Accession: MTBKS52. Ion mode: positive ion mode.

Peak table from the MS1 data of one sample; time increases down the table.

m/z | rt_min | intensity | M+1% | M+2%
468.432 | 14.94 | 1.0e1 | - | -
542.426 | 14.94 | 9.1e0 | - | -
650.594 | 14.95 | 2.0e1 | - | -
313.894 | 14.95 | 1.9e1 | - | -
563.506 | 14.95 | 1.0e1 | - | -
547.473 | 14.95 | 8.1e0 | - | -
137.963 | 14.95 | 8.1e0 | - | -
603.517 | 14.95 | 6.1e0 | - | -
256.906 | 14.96 | 2.1e1 | - | -
286.898 | 14.96 | 2.0e1 | - | -
551.483 | 14.96 | 1.3e1 | - | -
619.563 | 14.96 | 1.2e1 | - | -
451.765 | 14.96 | 1.1e1 | - | -
648.598 | 14.97 | 2.6e1 | - | -
114.021 | 14.97 | 2.0e1 | - | -
579.527 | 14.97 | 2.0e1 | - | -
466.409 | 14.97 | 1.2e1 | - | -
714.470 | 14.97 | 6.1e0 | - | -
165.988 | 14.98 | 3.8e1 | - | -
576.512 | 14.98 | 2.8e1 | - | -
630.557 | 14.98 | 1.7e1 | - | -
631.551 | 14.98 | 1.4e1 | - | -
623.575 | 14.98 | 1.2e1 | - | -
624.585 | 14.98 | 2.3e1 | - | -
642.416 | 14.98 | 1.8e1 | - | -
607.555 | 14.98 | 1.7e1 | - | -
542.159 | 14.98 | 8.1e0 | - | -
453.747 | 14.99 | 2.9e1 | - | -
536.472 | 14.99 | 2.7e1 | - | -
577.507 | 14.99 | 1.6e1 | - | -
112.093 | 14.99 | 1.6e1 | - | -
599.430 | 14.99 | 1.0e1 | - | -
530.423 | 14.99 | 9.0e0 | - | -
144.985 | 15.00 | 3.6e1 | - | -
284.899 | 15.00 | 3.1e1 | - | -
522.470 | 15.00 | 2.8e1 | - | -
562.492 | 15.00 | 2.1e1 | - | -
508.245 | 15.00 | 1.5e1 | - | -
606.538 | 15.01 | 3.3e1 | - | -
552.502 | 15.01 | 2.5e1 | - | -
927.173 | 15.01 | 1.9e1 | - | -
610.582 | 15.01 | 1.8e1 | - | -
684.576 | 15.01 | 1.5e1 | - | -
337.152 | 15.01 | 1.2e1 | - | -
182.189 | 15.01 | 1.2e1 | - | -
161.972 | 15.01 | 9.1e0 | - | -
638.599 | 15.02 | 2.2e1 | - | -
188.975 | 15.02 | 1.2e1 | - | -
111.687 | 15.02 | 1.1e1 | - | -
691.626 | 15.02 | 8.7e0 | - | -
114.020 | 15.03 | 2.5e1 | - | -
470.435 | 15.03 | 1.2e1 | - | -
549.462 | 15.03 | 1.0e1 | - | -
145.962 | 15.04 | 4.4e1 | - | -
564.499 | 15.04 | 2.4e1 | - | -
110.021 | 15.04 | 2.1e1 | - | -
567.522 | 15.04 | 1.8e1 | - | -
633.579 | 15.04 | 1.8e1 | - | -
660.579 | 15.04 | 1.7e1 | - | -
593.564 | 15.04 | 1.7e1 | - | -
675.597 | 15.04 | 1.2e1 | - | -
142.991 | 15.04 | 4.4e1 | - | -
117.963 | 15.04 | 3.2e1 | - | -
564.512 | 15.04 | 3.0e1 | - | -
576.496 | 15.04 | 2.4e1 | - | -
494.774 | 15.04 | 2.0e1 | - | -
103.964 | 15.04 | 1.5e1 | - | -
534.463 | 15.05 | 3.4e1 | - | -
582.551 | 15.05 | 2.7e1 | - | -
256.901 | 15.05 | 2.0e1 | - | -
111.958 | 15.05 | 1.3e1 | - | -
182.961 | 15.06 | 5.0e1 | - | -
101.512 | 15.06 | 4.2e1 | - | -
566.519 | 15.06 | 2.9e1 | - | -
622.576 | 15.06 | 2.8e1 | - | -
156.993 | 15.06 | 2.0e1 | - | -
447.225 | 15.06 | 2.0e1 | - | -
637.593 | 15.06 | 1.8e1 | - | -
124.965 | 15.06 | 1.2e1 | - | -
246.873 | 15.06 | 1.0e1 | - | -
498.469 | 15.07 | 1.8e1 | - | -
662.599 | 15.08 | 3.2e1 | - | -
580.529 | 15.08 | 3.1e1 | - | -
520.445 | 15.08 | 2.6e1 | - | -
660.591 | 15.08 | 2.3e1 | - | -
603.359 | 15.08 | 2.2e1 | - | -
495.419 | 15.08 | 1.3e1 | - | -
659.562 | 15.08 | 1.2e1 | - | -
617.517 | 15.08 | 1.0e1 | - | -
546.451 | 15.09 | 3.0e1 | - | -
524.480 | 15.09 | 2.9e1 | - | -
494.436 | 15.09 | 2.2e1 | - | -
286.894 | 15.09 | 1.9e1 | - | -
241.880 | 15.09 | 1.8e1 | - | -
215.119 | 15.09 | 8.1e0 | - | -
144.982 | 15.09 | 4.2e1 | - | -
608.568 | 15.09 | 3.3e1 | - | -
632.554 | 15.09 | 2.8e1 | - | -
646.566 | 15.10 | 2.8e1 | 65 | -
605.545 | 15.10 | 1.5e1 | - | -
